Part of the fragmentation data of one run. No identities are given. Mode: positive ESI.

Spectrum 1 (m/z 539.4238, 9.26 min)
{"m_z": [87.041, 98.982, 101.070, 109.077, 124.124, 175.139, 198.916, 264.270, 281.298, 282.280, 283.282, 291.212, 300.314, 310.311, 336.285, 537.272, 537.535, 539.431], "relInt": [5, 5, 18, 11, 6, 8, 5, 5, 7, 30, 9, 5, 10, 7, 5, 5, 20, 100]}

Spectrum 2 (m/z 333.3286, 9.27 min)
{"m_z": [123.090, 134.095, 231.074, 240.274, 316.117, 331.170, 331.274, 333.327], "relInt": [3, 4, 4, 7, 4, 2, 4, 100]}

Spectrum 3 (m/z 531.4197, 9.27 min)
{"m_z": [98.075, 98.989, 100.074, 101.071, 102.072, 103.069, 167.957, 193.057, 198.909, 287.036, 363.255, 367.363, 431.363, 471.462, 501.307, 512.363, 528.367, 528.510], "relInt": [6, 13, 7, 100, 13, 6, 11, 6, 12, 7, 7, 5, 8, 6, 5, 7, 7, 6]}

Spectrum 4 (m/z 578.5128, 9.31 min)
{"m_z": [81.072, 95.089, 143.081, 177.034, 177.162, 207.174, 296.259, 303.184, 345.316, 355.803, 358.277, 405.375, 425.172, 493.300, 575.416, 576.413, 576.498, 578.511], "relInt": [8, 8, 15, 7, 7, 6, 6, 7, 7, 10, 7, 7, 7, 8, 52, 24, 7, 100]}

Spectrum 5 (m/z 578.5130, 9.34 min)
{"m_z": [107.088, 133.105, 142.095, 165.091, 166.092, 215.159, 232.161, 300.300, 353.209, 359.276, 488.573, 517.421, 575.413, 576.332, 576.384, 576.418, 576.469, 578.509], "relInt": [6, 6, 6, 11, 7, 7, 8, 7, 6, 7, 8, 12, 47, 7, 6, 15, 10, 100]}

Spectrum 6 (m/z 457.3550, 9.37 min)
{"m_z": [131.087, 174.187, 187.033, 188.036, 202.217, 205.046, 257.148, 289.160, 314.150, 315.187, 317.212, 337.338, 366.240, 441.349, 449.115, 454.341, 455.336, 455.393], "relInt": [28, 22, 80, 34, 24, 49, 43, 22, 25, 20, 22, 27, 20, 30, 19, 43, 100, 22]}

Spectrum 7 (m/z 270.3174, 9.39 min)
{"m_z": [85.100, 126.136, 147.061, 149.135, 156.014, 189.090, 230.141, 270.316], "relInt": [4, 4, 4, 6, 9, 4, 9, 100]}

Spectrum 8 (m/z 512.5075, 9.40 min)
{"m_z": [98.984, 116.997, 135.115, 197.199, 236.233, 242.246, 252.268, 264.268, 270.280, 288.294, 289.294, 492.476, 493.456, 494.496, 495.493, 510.343, 510.399, 512.504], "relInt": [9, 6, 7, 6, 15, 27, 25, 11, 13, 13, 7, 14, 6, 44, 18, 7, 9, 100]}

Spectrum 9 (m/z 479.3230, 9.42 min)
{"m_z": [81.050, 98.984, 116.996, 155.086, 190.157, 210.115, 267.170, 268.184, 271.264, 308.106, 308.947, 311.138, 431.376, 435.366, 436.370, 445.452, 477.585, 479.325], "relInt": [3, 79, 4, 3, 3, 3, 13, 4, 4, 3, 3, 3, 4, 18, 3, 3, 3, 100]}

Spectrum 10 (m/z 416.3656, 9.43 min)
{"m_z": [85.102, 150.065, 151.075, 153.057, 164.078, 165.091, 175.110, 177.086, 179.110, 191.105, 192.108, 193.153, 205.123, 317.243, 345.271, 413.374, 414.416, 416.366], "relInt": [8, 6, 70, 6, 6, 10, 6, 10, 6, 30, 7, 5, 16, 5, 10, 5, 11, 100]}

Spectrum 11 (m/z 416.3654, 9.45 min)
{"m_z": [107.048, 112.125, 119.087, 122.074, 147.046, 148.048, 149.097, 150.067, 151.075, 152.080, 161.095, 165.093, 177.093, 191.108, 192.109, 336.967, 361.257, 416.364], "relInt": [4, 4, 4, 4, 5, 4, 5, 25, 69, 15, 4, 5, 6, 21, 7, 4, 5, 100]}

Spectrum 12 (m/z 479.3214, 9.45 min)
{"m_z": [98.985, 116.996, 124.936, 149.100, 177.095, 239.177, 267.174, 268.173, 278.252, 311.136, 402.169, 431.353, 435.358, 436.364, 436.396, 443.304, 461.207, 479.323], "relInt": [100, 5, 7, 2, 3, 2, 25, 6, 3, 8, 3, 9, 9, 4, 3, 3, 3, 89]}

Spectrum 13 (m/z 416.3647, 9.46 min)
{"m_z": [95.084, 119.085, 121.071, 122.071, 123.086, 137.057, 138.064, 150.069, 151.076, 152.082, 177.091, 191.110, 205.123, 206.131, 311.302, 327.232, 339.714, 416.365], "relInt": [5, 4, 3, 2, 3, 7, 2, 16, 100, 25, 11, 16, 8, 3, 2, 2, 2, 88]}

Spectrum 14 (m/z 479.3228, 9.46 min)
{"m_z": [85.029, 98.962, 98.985, 116.999, 135.081, 220.128, 267.170, 267.773, 268.184, 311.136, 435.359, 436.361, 459.461, 479.325], "relInt": [3, 2, 100, 5, 2, 2, 16, 2, 9, 6, 11, 7, 2, 79]}

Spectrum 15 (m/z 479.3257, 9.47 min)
{"m_z": [98.984, 100.983, 116.995, 124.939, 179.984, 236.165, 267.176, 268.186, 309.122, 311.138, 402.187, 427.830, 431.063, 431.344, 435.363, 436.358, 437.369, 479.324], "relInt": [100, 3, 9, 7, 3, 4, 17, 3, 3, 6, 3, 4, 3, 3, 12, 3, 6, 81]}

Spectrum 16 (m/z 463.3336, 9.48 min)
{"m_z": [90.976, 164.022, 177.064, 191.064, 207.211, 223.072, 238.074, 239.083, 251.044, 251.082, 252.085, 350.201, 350.836, 351.200, 352.207, 411.361, 419.450, 463.331], "relInt": [6, 7, 6, 7, 6, 7, 8, 17, 10, 100, 12, 7, 6, 20, 14, 6, 7, 72]}

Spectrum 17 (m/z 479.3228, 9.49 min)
{"m_z": [80.977, 90.065, 98.984, 99.117, 116.994, 124.940, 142.947, 267.172, 268.176, 311.140, 380.331, 431.343, 432.351, 435.361, 436.370, 470.764, 477.287, 479.325], "relInt": [7, 2, 100, 3, 5, 11, 2, 19, 7, 7, 2, 5, 3, 11, 4, 2, 2, 97]}

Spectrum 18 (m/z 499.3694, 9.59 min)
{"m_z": [87.044, 98.986, 161.020, 176.151, 225.112, 233.230, 273.176, 303.844, 454.337, 457.267, 457.340, 458.345, 459.365, 496.385, 496.548, 496.838, 497.245, 497.335], "relInt": [12, 14, 6, 10, 6, 6, 21, 6, 9, 13, 100, 16, 14, 8, 7, 6, 13, 16]}

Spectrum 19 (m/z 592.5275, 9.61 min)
{"m_z": [131.069, 138.044, 165.093, 166.096, 174.976, 310.319, 311.296, 323.219, 327.333, 327.358, 330.967, 352.254, 448.969, 553.022, 589.391, 589.440, 590.388, 592.525], "relInt": [7, 5, 8, 9, 5, 11, 7, 5, 8, 8, 5, 7, 5, 6, 5, 5, 8, 100]}

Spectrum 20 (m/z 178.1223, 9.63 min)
{"m_z": [91.053, 96.082, 119.049, 134.073, 135.105, 137.079, 138.112, 151.091, 160.088, 161.107, 162.101, 178.125], "relInt": [19, 5, 11, 6, 7, 6, 4, 6, 8, 6, 5, 100]}

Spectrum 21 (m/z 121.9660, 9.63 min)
{"m_z": [81.058, 105.070, 121.967], "relInt": [97, 51, 100]}

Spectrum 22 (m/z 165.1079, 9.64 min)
{"m_z": [80.049, 83.062, 84.046, 106.063, 124.041, 124.087, 124.946, 125.073, 137.055, 140.075, 148.082], "relInt": [5, 5, 9, 5, 5, 100, 4, 8, 4, 4, 6]}

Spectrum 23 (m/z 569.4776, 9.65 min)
{"m_z": [85.101, 109.103, 254.286, 266.285, 268.265, 269.271, 284.295, 285.297, 302.306, 326.308, 516.504, 534.525, 535.532, 552.537, 553.539, 554.551, 567.476, 569.474], "relInt": [4, 4, 6, 26, 7, 5, 33, 9, 14, 6, 4, 21, 6, 75, 33, 7, 5, 100]}

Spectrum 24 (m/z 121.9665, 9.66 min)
{"m_z": [121.064, 121.080, 121.965, 122.068, 122.099], "relInt": [43, 51, 100, 76, 92]}

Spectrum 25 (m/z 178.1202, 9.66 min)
{"m_z": [96.088, 118.952, 119.051, 122.083, 137.096, 150.103, 159.944, 160.081, 178.122], "relInt": [4, 4, 15, 5, 4, 9, 5, 4, 100]}

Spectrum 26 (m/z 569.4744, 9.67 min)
{"m_z": [86.100, 254.279, 266.286, 267.289, 268.277, 282.277, 284.295, 302.304, 311.310, 326.300, 534.528, 552.131, 552.537, 553.539, 566.414, 567.394, 567.453, 569.477], "relInt": [5, 5, 29, 19, 3, 6, 48, 11, 4, 4, 24, 4, 60, 27, 4, 6, 6, 100]}

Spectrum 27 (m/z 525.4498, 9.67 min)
{"m_z": [88.074, 130.110, 186.116, 196.167, 238.254, 250.257, 264.272, 268.275, 403.238, 422.008, 435.359, 464.391, 506.398, 506.491, 508.532, 509.401, 523.286, 525.450], "relInt": [6, 5, 8, 5, 12, 16, 14, 7, 5, 7, 5, 7, 5, 12, 5, 7, 13, 100]}

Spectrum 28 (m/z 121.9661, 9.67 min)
{"m_z": [121.076, 121.964, 122.020, 122.074, 122.097], "relInt": [66, 70, 29, 64, 100]}

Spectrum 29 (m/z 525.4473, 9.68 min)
{"m_z": [109.102, 133.089, 173.131, 240.937, 250.253, 254.287, 267.261, 282.271, 282.324, 284.300, 449.149, 457.356, 506.495, 507.495, 509.521, 523.347, 523.386, 525.449], "relInt": [3, 5, 4, 6, 3, 3, 5, 4, 3, 7, 5, 4, 14, 5, 6, 7, 4, 100]}

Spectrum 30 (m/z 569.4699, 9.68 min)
{"m_z": [95.085, 97.099, 233.225, 251.242, 266.286, 268.261, 280.295, 284.295, 285.299, 302.305, 326.304, 516.522, 534.524, 535.528, 552.537, 553.540, 554.547, 569.472], "relInt": [5, 6, 5, 5, 51, 11, 5, 75, 18, 9, 13, 8, 17, 10, 100, 44, 7, 30]}

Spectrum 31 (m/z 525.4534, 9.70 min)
{"m_z": [157.127, 165.073, 240.273, 242.252, 243.262, 267.258, 281.298, 302.306, 354.986, 432.437, 480.146, 507.312, 508.511, 509.508, 511.405, 522.466, 523.286, 525.447], "relInt": [6, 5, 5, 5, 9, 6, 5, 14, 6, 9, 6, 7, 6, 8, 6, 6, 6, 100]}

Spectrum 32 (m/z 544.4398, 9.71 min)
{"m_z": [111.095, 145.105, 151.075, 164.937, 165.092, 178.882, 201.076, 205.120, 217.117, 218.115, 220.193, 302.183, 312.295, 417.211, 429.378, 479.327, 542.470, 544.438], "relInt": [8, 7, 10, 7, 30, 6, 6, 7, 6, 7, 7, 6, 7, 9, 9, 12, 8, 100]}

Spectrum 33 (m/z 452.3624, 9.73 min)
{"m_z": [85.102, 98.988, 122.071, 137.096, 187.038, 188.042, 192.072, 205.047, 278.168, 283.271, 374.189, 389.280, 405.178, 422.414, 449.432, 450.242, 450.377, 452.367], "relInt": [8, 9, 6, 5, 100, 5, 6, 5, 9, 6, 8, 5, 6, 4, 4, 7, 8, 19]}

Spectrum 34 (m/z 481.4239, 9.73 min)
{"m_z": [98.985, 99.120, 117.092, 133.103, 142.941, 294.055, 311.134, 357.214, 435.358, 478.462, 479.323, 481.426], "relInt": [6, 4, 4, 3, 3, 3, 7, 3, 5, 3, 100, 46]}

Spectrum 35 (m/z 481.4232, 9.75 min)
{"m_z": [98.985, 124.934, 142.948, 208.130, 242.289, 267.172, 268.169, 311.136, 359.293, 402.178, 433.327, 434.210, 478.342, 479.137, 479.239, 479.326, 481.428], "relInt": [9, 5, 4, 3, 4, 3, 2, 18, 2, 2, 2, 4, 3, 2, 2, 100, 26]}

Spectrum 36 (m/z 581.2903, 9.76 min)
{"m_z": [149.071, 186.123, 187.069, 245.224, 299.142, 402.247, 427.299, 427.925, 428.259, 452.363, 453.369, 454.373, 458.413, 578.379, 578.447, 579.255, 579.459, 581.288], "relInt": [5, 4, 6, 4, 5, 4, 5, 4, 7, 100, 27, 5, 4, 4, 6, 8, 4, 19]}

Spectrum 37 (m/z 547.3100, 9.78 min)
{"m_z": [113.072, 124.938, 165.093, 171.128, 189.101, 205.119, 236.241, 264.269, 311.133, 479.323, 480.322, 498.435, 532.500, 544.381, 544.440, 545.370, 545.442, 547.317], "relInt": [7, 15, 21, 7, 7, 7, 9, 21, 11, 100, 23, 6, 8, 11, 63, 20, 41, 17]}

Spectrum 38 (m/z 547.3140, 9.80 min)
{"m_z": [117.074, 166.095, 177.075, 190.079, 250.107, 264.270, 278.140, 311.139, 311.956, 363.203, 436.969, 479.324, 480.329, 532.504, 544.436, 545.365, 545.441, 547.316], "relInt": [7, 8, 6, 7, 8, 21, 13, 11, 7, 7, 8, 100, 15, 20, 88, 26, 38, 26]}

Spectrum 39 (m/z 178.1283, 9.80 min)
{"m_z": [119.048, 121.075, 135.104, 136.052, 136.082, 178.125], "relInt": [13, 4, 11, 4, 4, 100]}

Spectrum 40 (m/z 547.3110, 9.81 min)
{"m_z": [114.076, 156.831, 165.090, 187.111, 232.134, 263.106, 278.139, 347.122, 479.324, 480.013, 480.322, 481.341, 532.533, 544.372, 544.436, 545.358, 545.440, 547.310], "relInt": [5, 5, 20, 5, 6, 4, 9, 5, 100, 4, 15, 4, 4, 10, 28, 11, 33, 30]}

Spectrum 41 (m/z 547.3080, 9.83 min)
{"m_z": [124.945, 165.091, 232.134, 250.256, 264.267, 384.188, 393.978, 402.189, 452.761, 479.323, 480.325, 481.301, 481.332, 498.432, 544.431, 545.402, 545.449, 547.309], "relInt": [5, 16, 5, 4, 4, 6, 5, 5, 5, 100, 22, 5, 6, 6, 66, 15, 20, 17]}

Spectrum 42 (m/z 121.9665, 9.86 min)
{"m_z": [83.063, 121.967], "relInt": [12, 100]}

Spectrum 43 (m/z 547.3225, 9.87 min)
{"m_z": [119.089, 122.982, 124.937, 165.091, 193.997, 196.996, 232.133, 264.270, 279.139, 286.979, 479.323, 480.319, 481.322, 498.427, 544.310, 544.436, 545.364, 545.434], "relInt": [6, 3, 6, 14, 5, 3, 5, 4, 3, 5, 100, 18, 4, 3, 4, 50, 4, 28]}

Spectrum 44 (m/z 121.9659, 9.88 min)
{"m_z": [83.060, 121.966], "relInt": [10, 100]}

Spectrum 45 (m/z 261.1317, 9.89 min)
{"m_z": [90.976, 92.982, 175.100, 220.097, 245.066, 261.131], "relInt": [13, 8, 6, 6, 7, 100]}

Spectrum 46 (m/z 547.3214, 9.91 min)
{"m_z": [98.986, 127.854, 165.088, 174.031, 176.073, 233.040, 248.234, 311.137, 341.178, 400.139, 432.932, 479.326, 480.328, 507.354, 544.435, 545.348, 545.377, 545.444], "relInt": [6, 11, 17, 7, 7, 5, 5, 5, 6, 5, 5, 100, 32, 11, 44, 10, 15, 30]}

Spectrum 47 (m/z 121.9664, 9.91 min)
{"m_z": [83.062, 107.058, 121.967], "relInt": [6, 13, 100]}

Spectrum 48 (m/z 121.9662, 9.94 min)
{"m_z": [83.060, 106.064, 121.966], "relInt": [26, 14, 100]}

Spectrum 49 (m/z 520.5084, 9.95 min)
{"m_z": [84.045, 121.104, 140.151, 165.091, 166.094, 253.287, 258.201, 264.270, 265.275, 282.274, 283.273, 303.168, 356.157, 463.265, 479.322, 480.329, 490.495, 520.513], "relInt": [9, 8, 8, 8, 14, 8, 8, 100, 19, 27, 8, 8, 8, 8, 74, 10, 7, 76]}

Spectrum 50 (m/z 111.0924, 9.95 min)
{"m_z": [78.003, 111.093], "relInt": [11, 100]}

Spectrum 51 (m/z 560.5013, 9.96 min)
{"m_z": [124.090, 137.092, 165.092, 246.096, 246.143, 250.159, 264.267, 282.272, 297.290, 340.971, 353.227, 476.396, 499.379, 519.249, 544.476, 546.519, 558.451, 560.500], "relInt": [5, 4, 9, 3, 3, 3, 9, 4, 6, 3, 3, 3, 3, 4, 4, 7, 45, 100]}

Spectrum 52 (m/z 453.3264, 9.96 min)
{"m_z": [98.987, 101.069, 124.097, 157.049, 187.037, 188.020, 188.044, 229.082, 236.245, 337.695, 384.978, 385.361, 391.227, 408.295, 413.165, 451.191, 451.287, 451.349], "relInt": [14, 13, 12, 9, 100, 9, 7, 8, 10, 9, 9, 7, 10, 7, 8, 10, 13, 10]}

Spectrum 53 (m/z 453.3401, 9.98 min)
{"m_z": [80.949, 90.978, 98.985, 126.025, 156.990, 187.035, 188.036, 189.042, 198.865, 202.135, 205.045, 269.853, 275.064, 318.119, 377.313, 387.240, 388.211, 451.227], "relInt": [10, 8, 8, 8, 5, 100, 10, 16, 10, 10, 5, 6, 7, 6, 5, 7, 6, 7]}

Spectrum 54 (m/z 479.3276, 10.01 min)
{"m_z": [95.086, 98.985, 120.967, 124.939, 177.146, 190.926, 222.145, 231.208, 242.002, 311.135, 312.140, 357.203, 421.189, 431.347, 432.362, 477.296, 477.408, 479.326], "relInt": [1, 11, 1, 6, 1, 1, 1, 1, 1, 9, 5, 1, 2, 3, 2, 2, 3, 100]}

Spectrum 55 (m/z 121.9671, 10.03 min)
{"m_z": [80.052, 82.065, 83.061, 105.074, 106.065, 121.967], "relInt": [7, 7, 13, 7, 17, 100]}

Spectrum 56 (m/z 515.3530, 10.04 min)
{"m_z": [156.979, 165.093, 169.029, 283.265, 338.995, 378.326, 435.368, 437.908, 446.166, 458.355, 469.301, 483.374, 512.384, 512.449, 512.495, 513.333, 513.394, 515.353], "relInt": [7, 6, 5, 6, 8, 7, 7, 6, 5, 7, 6, 7, 13, 6, 5, 10, 9, 100]}

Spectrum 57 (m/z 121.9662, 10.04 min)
{"m_z": [105.069, 121.965], "relInt": [11, 100]}

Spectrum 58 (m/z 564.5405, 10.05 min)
{"m_z": [114.096, 227.119, 252.269, 254.053, 264.268, 265.275, 282.283, 310.307, 328.343, 350.963, 395.998, 517.522, 526.404, 528.523, 546.518, 547.526, 561.312, 562.329], "relInt": [10, 10, 12, 9, 100, 41, 20, 26, 10, 9, 9, 10, 9, 10, 92, 69, 28, 19]}

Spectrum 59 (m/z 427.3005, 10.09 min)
{"m_z": [81.074, 90.978, 97.064, 99.093, 109.104, 113.128, 133.104, 149.066, 165.092, 166.096, 204.114, 216.002, 338.203, 360.955, 370.264, 424.993, 425.175, 427.304], "relInt": [8, 7, 13, 10, 10, 9, 7, 9, 21, 8, 8, 9, 10, 10, 11, 11, 19, 100]}

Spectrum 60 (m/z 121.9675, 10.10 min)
{"m_z": [121.943, 121.966, 122.098], "relInt": [9, 100, 52]}

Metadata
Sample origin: Homo sapiens
MS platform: maXis
Preparation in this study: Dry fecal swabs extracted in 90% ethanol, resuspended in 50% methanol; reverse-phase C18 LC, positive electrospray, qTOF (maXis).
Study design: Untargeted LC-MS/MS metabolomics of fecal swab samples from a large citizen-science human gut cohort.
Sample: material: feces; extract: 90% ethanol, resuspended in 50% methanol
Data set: AmericanGut3K dataset
